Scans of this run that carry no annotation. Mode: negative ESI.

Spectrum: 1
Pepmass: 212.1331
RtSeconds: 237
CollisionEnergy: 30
mz: [148.1116, 146.0959, 140.9998, 92.0490, 136.0422, 156.0107, 212.1328, 134.0264]
height: [100.0, 42.8, 31.6, 29.1, 21.7, 17.6, 6.6, 4.5]

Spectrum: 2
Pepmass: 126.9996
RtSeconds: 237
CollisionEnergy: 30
mz: [81.0598, 111.3064, 80.6808, 103.3153]
height: [100.0, 95.9, 92.4, 85.8]

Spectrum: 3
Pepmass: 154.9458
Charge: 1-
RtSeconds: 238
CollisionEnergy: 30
mz: [154.9457, 72.9917, 98.0407]
height: [100.0, 2.1, 0.8]

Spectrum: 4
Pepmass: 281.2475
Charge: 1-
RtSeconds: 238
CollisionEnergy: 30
mz: [281.2475]
height: [100.0]

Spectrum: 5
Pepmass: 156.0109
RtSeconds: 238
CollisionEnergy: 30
mz: [156.0109, 92.0489, 78.9717, 79.9796, 85.0886]
height: [100.0, 45.4, 3.5, 1.5, 0.9]

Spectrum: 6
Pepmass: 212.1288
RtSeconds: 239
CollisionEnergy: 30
mz: [148.1116, 146.0959, 140.9998, 92.0490, 156.0109, 136.0420]
height: [100.0, 46.8, 34.0, 33.1, 21.3, 19.8]

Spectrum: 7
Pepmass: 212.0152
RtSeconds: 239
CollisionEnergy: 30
mz: [148.1116, 146.0958, 92.0490, 140.9999, 136.0421, 156.0111, 212.0139, 134.0265]
height: [100.0, 48.9, 33.5, 31.4, 21.6, 19.1, 6.9, 5.5]

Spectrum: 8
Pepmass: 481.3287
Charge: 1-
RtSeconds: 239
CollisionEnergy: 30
mz: [304.2036, 391.2335, 473.0033, 80.0656, 247.8983, 426.1772]
height: [100.0, 87.6, 23.1, 23.0, 22.4, 19.8]

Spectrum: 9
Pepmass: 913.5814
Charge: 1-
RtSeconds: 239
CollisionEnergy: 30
mz: [913.5811, 257.1535, 277.1800, 605.3839, 304.2092, 421.2403, 231.1738, 895.1273, 542.9158, 763.8229, 302.8595]
height: [100.0, 44.6, 14.7, 14.4, 5.8, 3.0, 2.8, 2.8, 2.8, 2.6, 2.5]

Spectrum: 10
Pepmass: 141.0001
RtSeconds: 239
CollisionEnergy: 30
mz: [95.9941, 81.9664, 131.0348, 116.9240, 77.0781, 114.9109, 100.9344, 133.0248, 93.9509, 73.9672, 98.0297, 77.0730, 115.9979, 90.0608]
height: [100.0, 88.8, 86.1, 85.8, 82.6, 80.7, 79.8, 79.6, 79.5, 79.1, 77.1, 74.8, 74.2, 72.6]

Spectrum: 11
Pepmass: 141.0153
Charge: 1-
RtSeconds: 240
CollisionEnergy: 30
mz: [72.3429, 86.8628, 130.5795, 74.8597]
height: [100.0, 92.8, 87.1, 75.4]

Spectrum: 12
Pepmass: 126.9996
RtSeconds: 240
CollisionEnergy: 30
mz: [82.0129]
height: [100.0]

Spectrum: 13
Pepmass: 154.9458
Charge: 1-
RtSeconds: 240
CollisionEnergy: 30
mz: [154.9458, 72.9913, 79.9553]
height: [100.0, 1.0, 0.7]

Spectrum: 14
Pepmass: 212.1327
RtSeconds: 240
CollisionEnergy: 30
mz: [148.1115, 146.0959, 140.9998, 92.0489, 136.0419, 156.0108, 134.0268]
height: [100.0, 48.8, 38.8, 30.5, 23.6, 21.6, 5.8]

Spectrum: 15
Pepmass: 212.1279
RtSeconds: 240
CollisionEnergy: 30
mz: [148.1115, 146.0958, 140.9999, 92.0489, 136.0421, 156.0109, 134.0264]
height: [100.0, 49.6, 37.0, 32.8, 24.3, 22.3, 5.1]

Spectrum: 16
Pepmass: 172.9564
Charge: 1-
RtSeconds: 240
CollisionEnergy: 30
mz: [154.9457, 172.9563]
height: [100.0, 19.5]

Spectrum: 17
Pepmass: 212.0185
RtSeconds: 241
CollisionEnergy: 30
mz: [148.1115, 146.0959, 140.9998, 92.0489, 136.0423, 156.0108, 134.0269]
height: [100.0, 46.1, 34.4, 32.2, 22.1, 19.7, 4.6]

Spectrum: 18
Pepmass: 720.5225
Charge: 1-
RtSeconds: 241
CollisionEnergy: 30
mz: [720.5223, 464.2821, 80.0570, 80.0617, 229.9181, 203.0498, 675.6703]
height: [100.0, 9.9, 3.8, 1.3, 1.2, 1.1, 1.1]

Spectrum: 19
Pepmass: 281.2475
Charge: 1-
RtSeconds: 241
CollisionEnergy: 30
mz: [281.2474, 89.9367]
height: [100.0, 0.9]

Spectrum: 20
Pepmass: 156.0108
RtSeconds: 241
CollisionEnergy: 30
mz: [156.0109, 92.0489, 79.9794, 78.9717, 83.8709]
height: [100.0, 43.7, 3.5, 1.9, 0.9]

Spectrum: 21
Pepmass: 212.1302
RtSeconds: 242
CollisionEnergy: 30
mz: [148.1116, 146.0959, 140.9998, 92.0489, 136.0421, 156.0111, 134.0264]
height: [100.0, 48.9, 36.1, 29.7, 26.3, 20.3, 5.0]

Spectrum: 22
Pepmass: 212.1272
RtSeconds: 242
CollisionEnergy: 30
mz: [148.1115, 146.0958, 140.9999, 92.0489, 136.0420, 156.0112, 134.0265]
height: [100.0, 51.9, 37.1, 33.7, 24.9, 22.5, 5.7]

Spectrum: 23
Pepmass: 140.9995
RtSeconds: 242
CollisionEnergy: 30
mz: [90.9859, 93.1325, 123.7494]
height: [100.0, 99.5, 86.8]

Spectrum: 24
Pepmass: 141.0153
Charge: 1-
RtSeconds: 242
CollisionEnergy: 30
mz: [141.0192, 78.6895, 124.5219, 70.9609]
height: [100.0, 62.8, 53.7, 48.5]

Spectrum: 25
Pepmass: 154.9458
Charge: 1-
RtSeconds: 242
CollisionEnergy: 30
mz: [154.9457, 72.9915, 102.9722, 76.9686]
height: [100.0, 1.5, 0.8, 0.7]

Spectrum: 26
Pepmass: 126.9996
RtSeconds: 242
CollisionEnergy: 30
mz: [76.8198]
height: [100.0]

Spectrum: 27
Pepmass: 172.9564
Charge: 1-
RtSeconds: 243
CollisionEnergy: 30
mz: [154.9457, 172.9564]
height: [100.0, 20.0]

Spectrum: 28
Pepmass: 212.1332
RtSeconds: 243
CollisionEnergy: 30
mz: [148.1116, 146.0959, 92.0490, 140.9999, 136.0421, 156.0111, 212.1353]
height: [100.0, 45.7, 29.6, 28.9, 20.5, 18.1, 7.7]

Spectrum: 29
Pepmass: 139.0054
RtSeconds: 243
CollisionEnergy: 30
mz: [96.9585, 139.0051, 81.3299, 83.2792, 104.7384, 82.0913]
height: [100.0, 25.1, 3.8, 3.6, 3.3, 3.0]

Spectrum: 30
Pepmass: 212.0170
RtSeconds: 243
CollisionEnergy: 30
mz: [148.1116, 146.0959, 140.9997, 92.0490, 136.0422, 156.0109, 212.0132, 134.0261]
height: [100.0, 49.3, 35.2, 30.2, 22.1, 21.1, 7.6, 6.3]

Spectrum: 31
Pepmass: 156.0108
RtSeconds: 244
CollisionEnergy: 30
mz: [156.0108, 92.0489, 78.9719, 79.9793]
height: [100.0, 45.5, 3.4, 2.0]

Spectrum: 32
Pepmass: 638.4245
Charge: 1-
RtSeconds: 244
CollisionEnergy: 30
mz: [197.0847, 304.1991, 299.8904, 243.0394, 94.9752]
height: [100.0, 21.1, 18.1, 18.0, 17.2]

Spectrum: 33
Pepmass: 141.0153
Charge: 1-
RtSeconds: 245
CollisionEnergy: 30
mz: [101.2159, 125.6540]
height: [100.0, 90.3]

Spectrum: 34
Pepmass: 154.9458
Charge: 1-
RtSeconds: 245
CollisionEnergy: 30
mz: [154.9458, 140.0290, 94.9791]
height: [100.0, 0.9, 0.8]

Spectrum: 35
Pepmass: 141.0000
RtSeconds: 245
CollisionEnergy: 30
mz: [80.8487, 77.1748]
height: [100.0, 94.1]

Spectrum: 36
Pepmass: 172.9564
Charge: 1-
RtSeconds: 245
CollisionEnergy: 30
mz: [154.9457, 172.9563]
height: [100.0, 19.6]

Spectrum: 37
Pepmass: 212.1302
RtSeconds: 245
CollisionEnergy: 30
mz: [148.1115, 146.0959, 140.9997, 92.0490, 136.0421, 156.0109]
height: [100.0, 43.3, 33.7, 31.0, 25.8, 21.1]

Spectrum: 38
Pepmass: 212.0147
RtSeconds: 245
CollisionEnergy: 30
mz: [148.1115, 146.0958, 140.9999, 92.0489, 136.0422, 156.0108, 134.0265]
height: [100.0, 44.9, 32.4, 30.6, 24.1, 22.8, 4.8]

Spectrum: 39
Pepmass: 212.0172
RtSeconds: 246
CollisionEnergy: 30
mz: [148.1115, 146.0958, 92.0489, 140.9999, 136.0419, 156.0109, 134.0266]
height: [100.0, 49.4, 34.5, 34.4, 24.5, 21.4, 5.5]

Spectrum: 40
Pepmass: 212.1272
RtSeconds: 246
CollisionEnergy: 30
mz: [148.1115, 146.0958, 140.9998, 92.0490, 136.0420, 156.0110]
height: [100.0, 46.5, 36.6, 33.4, 23.7, 22.4]

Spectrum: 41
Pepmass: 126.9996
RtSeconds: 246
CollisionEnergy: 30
mz: [76.3994, 102.9486, 106.2706, 106.5345]
height: [100.0, 84.2, 79.9, 76.6]

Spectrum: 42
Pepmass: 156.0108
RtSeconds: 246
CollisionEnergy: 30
mz: [156.0108, 92.0489, 78.9717, 79.9795]
height: [100.0, 50.4, 2.1, 1.6]

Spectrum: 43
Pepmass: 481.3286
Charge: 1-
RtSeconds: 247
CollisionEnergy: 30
mz: [391.2330, 371.6754, 400.1782, 92.0169]
height: [100.0, 27.9, 25.2, 23.0]

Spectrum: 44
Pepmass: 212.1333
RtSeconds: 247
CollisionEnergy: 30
mz: [148.1115, 146.0957, 140.9997, 92.0490, 156.0108, 136.0419, 212.1308]
height: [100.0, 47.0, 33.6, 33.1, 24.1, 23.5, 5.9]

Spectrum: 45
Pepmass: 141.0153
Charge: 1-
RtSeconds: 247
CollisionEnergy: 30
mz: [115.1237, 108.9412, 71.9113, 117.1352, 94.1272, 95.8848, 83.9861, 118.9359, 81.8696, 85.1031]
height: [100.0, 87.3, 83.6, 81.9, 80.0, 79.5, 76.6, 76.5, 69.0, 69.0]

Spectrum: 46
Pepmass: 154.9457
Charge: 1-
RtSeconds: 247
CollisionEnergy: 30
mz: [154.9458, 72.9914, 92.0490, 90.0682, 126.9728]
height: [100.0, 2.0, 0.9, 0.9, 0.7]

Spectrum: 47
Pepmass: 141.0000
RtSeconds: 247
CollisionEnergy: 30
mz: [89.1051]
height: [100.0]

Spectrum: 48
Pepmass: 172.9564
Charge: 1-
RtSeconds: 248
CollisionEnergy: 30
mz: [154.9457, 172.9563]
height: [100.0, 20.2]

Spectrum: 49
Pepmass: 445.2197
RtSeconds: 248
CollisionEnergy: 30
mz: [331.2656, 313.2558, 248.7685, 436.7856, 393.3275, 203.0462, 348.1083, 158.0326, 284.6870]
height: [100.0, 68.5, 21.9, 21.6, 20.5, 20.2, 19.7, 18.4, 18.1]

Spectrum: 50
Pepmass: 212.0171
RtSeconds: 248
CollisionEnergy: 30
mz: [148.1115, 146.0958, 140.9998, 92.0489, 136.0421, 156.0109, 134.0263]
height: [100.0, 47.8, 33.5, 30.7, 25.9, 19.4, 6.1]

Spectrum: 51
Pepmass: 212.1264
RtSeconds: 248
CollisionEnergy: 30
mz: [148.1115, 146.0959, 141.0000, 92.0489, 156.0108, 136.0423, 134.0264]
height: [100.0, 48.0, 35.2, 32.4, 22.2, 21.7, 5.1]

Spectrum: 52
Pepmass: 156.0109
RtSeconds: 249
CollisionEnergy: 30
mz: [156.0109, 92.0489, 79.9795, 78.9716]
height: [100.0, 47.9, 4.8, 1.4]

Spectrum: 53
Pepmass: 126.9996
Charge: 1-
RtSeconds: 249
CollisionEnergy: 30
mz: [81.1686, 122.0320]
height: [100.0, 94.2]

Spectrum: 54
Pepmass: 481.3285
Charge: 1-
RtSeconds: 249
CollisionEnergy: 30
mz: [391.2303, 201.2050, 106.9702, 234.7551, 330.1405, 440.4631]
height: [100.0, 57.5, 53.4, 51.1, 48.3, 48.3]

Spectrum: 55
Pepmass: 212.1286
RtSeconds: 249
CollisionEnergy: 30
mz: [148.1115, 146.0958, 140.9999, 92.0488, 156.0108, 136.0421, 134.0266]
height: [100.0, 45.7, 32.3, 27.2, 24.0, 20.5, 5.3]

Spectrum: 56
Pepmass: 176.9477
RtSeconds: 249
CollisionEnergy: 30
mz: [156.9414, 176.9481, 158.9373, 94.9790]
height: [100.0, 17.3, 10.0, 9.7]

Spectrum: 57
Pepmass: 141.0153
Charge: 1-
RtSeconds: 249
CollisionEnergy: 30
mz: [92.2893, 78.9455, 87.9232, 72.9992]
height: [100.0, 95.5, 93.6, 88.5]

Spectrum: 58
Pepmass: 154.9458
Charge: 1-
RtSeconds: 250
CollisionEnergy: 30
mz: [154.9457, 72.9914, 151.1912, 148.8127]
height: [100.0, 1.0, 0.7, 0.7]

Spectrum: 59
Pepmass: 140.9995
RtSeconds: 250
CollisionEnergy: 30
mz: [141.0027, 75.2355, 138.4149, 74.1362]
height: [100.0, 94.2, 87.5, 81.6]

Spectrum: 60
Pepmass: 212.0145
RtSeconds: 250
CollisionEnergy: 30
mz: [148.1115, 146.0958, 140.9999, 92.0489, 156.0112, 136.0421, 134.0266]
height: [100.0, 50.0, 35.9, 35.8, 25.5, 22.6, 5.1]

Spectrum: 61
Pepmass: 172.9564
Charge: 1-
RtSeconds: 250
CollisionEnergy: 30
mz: [154.9457, 172.9564, 76.9684]
height: [100.0, 20.8, 2.0]

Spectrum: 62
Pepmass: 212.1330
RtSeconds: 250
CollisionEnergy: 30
mz: [148.1116, 146.0958, 140.9999, 92.0490, 136.0419, 156.0105, 134.0266]
height: [100.0, 42.4, 35.2, 28.5, 23.2, 21.2, 5.6]

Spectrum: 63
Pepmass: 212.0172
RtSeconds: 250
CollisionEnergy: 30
mz: [148.1115, 146.0958, 140.9998, 92.0489, 136.0422, 156.0110, 212.0136, 134.0266]
height: [100.0, 45.3, 33.2, 28.1, 23.4, 20.8, 6.5, 6.1]

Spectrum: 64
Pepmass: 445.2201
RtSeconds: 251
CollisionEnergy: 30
mz: [331.2671, 313.2536, 90.0892, 236.0246, 300.2422]
height: [100.0, 76.4, 22.5, 22.5, 20.5]

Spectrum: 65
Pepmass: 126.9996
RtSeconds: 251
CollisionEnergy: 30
mz: [103.6862, 74.3549, 117.7219, 81.7530, 85.2401]
height: [100.0, 99.7, 90.3, 89.1, 86.4]

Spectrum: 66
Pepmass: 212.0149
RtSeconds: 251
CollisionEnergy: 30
mz: [148.1116, 146.0958, 140.9998, 92.0490, 156.0109, 136.0419]
height: [100.0, 54.1, 35.5, 32.9, 24.5, 23.2]

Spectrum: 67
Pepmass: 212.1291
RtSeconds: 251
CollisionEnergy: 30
mz: [148.1116, 146.0959, 140.9998, 92.0490, 136.0420, 156.0107, 134.0266]
height: [100.0, 47.7, 32.7, 30.9, 25.5, 19.4, 6.3]

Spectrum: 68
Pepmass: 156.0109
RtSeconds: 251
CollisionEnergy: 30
mz: [156.0108, 92.0489, 79.9793, 78.9717]
height: [100.0, 49.1, 4.1, 3.6]

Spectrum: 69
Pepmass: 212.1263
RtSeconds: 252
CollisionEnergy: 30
mz: [148.1115, 146.0959, 140.9998, 92.0489, 136.0421, 156.0107, 212.1225, 134.0263]
height: [100.0, 52.0, 33.2, 30.3, 21.9, 18.7, 10.9, 5.2]

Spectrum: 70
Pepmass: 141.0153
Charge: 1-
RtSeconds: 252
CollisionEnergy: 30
mz: [110.1500, 86.9646, 89.6273, 132.1899]
height: [100.0, 89.2, 87.5, 83.3]

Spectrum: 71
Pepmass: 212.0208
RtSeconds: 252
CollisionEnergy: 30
mz: [148.1115, 146.0959, 140.9999, 92.0490, 136.0421, 156.0109, 197.0770]
height: [100.0, 45.9, 33.5, 33.4, 23.5, 23.4, 5.3]

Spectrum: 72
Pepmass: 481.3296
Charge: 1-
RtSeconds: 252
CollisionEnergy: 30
mz: [391.2336, 203.0540, 118.9952, 81.8745]
height: [100.0, 32.8, 26.1, 23.6]

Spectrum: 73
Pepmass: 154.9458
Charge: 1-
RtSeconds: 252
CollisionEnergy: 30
mz: [154.9458, 72.9914]
height: [100.0, 1.3]

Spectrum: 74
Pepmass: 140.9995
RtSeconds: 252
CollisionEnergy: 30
mz: [93.8642, 107.2127, 80.7298]
height: [100.0, 89.8, 82.9]

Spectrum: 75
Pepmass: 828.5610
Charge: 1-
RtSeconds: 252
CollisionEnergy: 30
mz: [828.5604, 288.2922, 241.2164, 241.0112, 152.9943, 377.2077, 78.9575, 222.9987, 539.2579, 203.0404, 241.0351, 96.9678, 520.9678, 131.8918]
height: [100.0, 64.0, 58.9, 36.0, 17.8, 16.0, 14.0, 11.0, 6.8, 5.6, 5.0, 4.0, 3.3, 3.1]

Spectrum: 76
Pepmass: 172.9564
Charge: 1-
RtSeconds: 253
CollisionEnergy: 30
mz: [154.9457, 172.9564, 76.9684]
height: [100.0, 20.0, 2.0]

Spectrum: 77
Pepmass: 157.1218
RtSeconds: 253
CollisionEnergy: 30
mz: [157.1218, 113.9247, 98.9376, 93.0525, 96.9744, 75.0072]
height: [100.0, 57.9, 13.9, 6.0, 4.0, 3.5]

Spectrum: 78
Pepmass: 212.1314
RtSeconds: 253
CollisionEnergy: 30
mz: [148.1115, 146.0960, 92.0489, 140.9998, 136.0423, 156.0109, 134.0265]
height: [100.0, 53.5, 33.3, 32.6, 26.8, 23.7, 6.5]

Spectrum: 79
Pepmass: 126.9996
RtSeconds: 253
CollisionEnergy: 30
mz: [121.3557]
height: [100.0]

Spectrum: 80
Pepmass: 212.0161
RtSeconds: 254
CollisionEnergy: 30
mz: [148.1115, 146.0959, 92.0490, 140.9998, 136.0423, 156.0110, 212.0128, 134.0263]
height: [100.0, 47.7, 32.7, 30.4, 22.4, 19.1, 6.4, 5.4]

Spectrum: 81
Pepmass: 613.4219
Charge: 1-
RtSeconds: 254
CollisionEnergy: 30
mz: [481.3026, 359.4267, 581.0116, 141.8712]
height: [100.0, 75.0, 72.9, 63.5]

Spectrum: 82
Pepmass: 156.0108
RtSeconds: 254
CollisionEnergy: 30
mz: [156.0109, 92.0489, 79.9795, 78.9720, 118.9523]
height: [100.0, 45.1, 3.9, 1.6, 1.0]

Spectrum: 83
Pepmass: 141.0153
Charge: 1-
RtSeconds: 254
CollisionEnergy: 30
mz: [141.0185, 98.1836, 87.7700, 115.6327]
height: [100.0, 98.3, 83.8, 80.1]

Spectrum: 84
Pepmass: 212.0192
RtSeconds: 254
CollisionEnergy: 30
mz: [148.1115, 146.0959, 140.9998, 92.0490, 136.0422, 156.0111, 134.0264]
height: [100.0, 48.4, 34.0, 27.2, 23.2, 19.0, 6.1]

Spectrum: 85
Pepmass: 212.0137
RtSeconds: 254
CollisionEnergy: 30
mz: [148.1116, 146.0959, 140.9999, 92.0489, 136.0422, 156.0111, 212.0102]
height: [100.0, 49.3, 32.7, 32.4, 25.2, 23.2, 5.5]

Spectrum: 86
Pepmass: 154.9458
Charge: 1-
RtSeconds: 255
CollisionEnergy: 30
mz: [154.9457, 72.9913]
height: [100.0, 1.6]

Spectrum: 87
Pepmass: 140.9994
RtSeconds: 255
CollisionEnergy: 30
mz: [124.0390, 94.0148, 82.8936, 74.9319, 72.0278, 131.9827, 106.1029, 87.8840, 96.9009, 98.0302, 72.8774, 71.9137, 85.0705, 102.9498]
height: [100.0, 90.7, 87.8, 85.7, 85.1, 84.3, 82.9, 81.1, 80.1, 79.6, 74.9, 74.0, 73.2, 72.6]

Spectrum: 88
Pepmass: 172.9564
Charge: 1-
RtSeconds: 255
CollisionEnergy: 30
mz: [154.9458, 172.9564]
height: [100.0, 20.1]

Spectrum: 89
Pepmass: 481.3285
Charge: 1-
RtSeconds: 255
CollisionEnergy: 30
mz: [391.2353, 304.2196, 99.0631, 125.9199, 115.1453]
height: [100.0, 54.2, 37.0, 31.0, 29.5]

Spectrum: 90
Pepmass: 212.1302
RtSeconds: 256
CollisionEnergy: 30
mz: [148.1115, 146.0956, 140.9998, 92.0489, 136.0421, 156.0110, 134.0265]
height: [100.0, 45.9, 36.3, 35.8, 25.7, 21.2, 5.0]

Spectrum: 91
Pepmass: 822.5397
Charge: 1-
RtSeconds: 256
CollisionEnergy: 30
mz: [822.5373, 96.9588, 94.0694, 111.6073, 119.7196]
height: [100.0, 19.9, 3.8, 3.8, 3.7]

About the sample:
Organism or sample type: Homo sapiens
MS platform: Thermo Q Exactive Plus Orbitrap
Run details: time: time point 16; material: jejunum lumen supernatant; method: CSH, negative mode; factor: Time point 16
Study: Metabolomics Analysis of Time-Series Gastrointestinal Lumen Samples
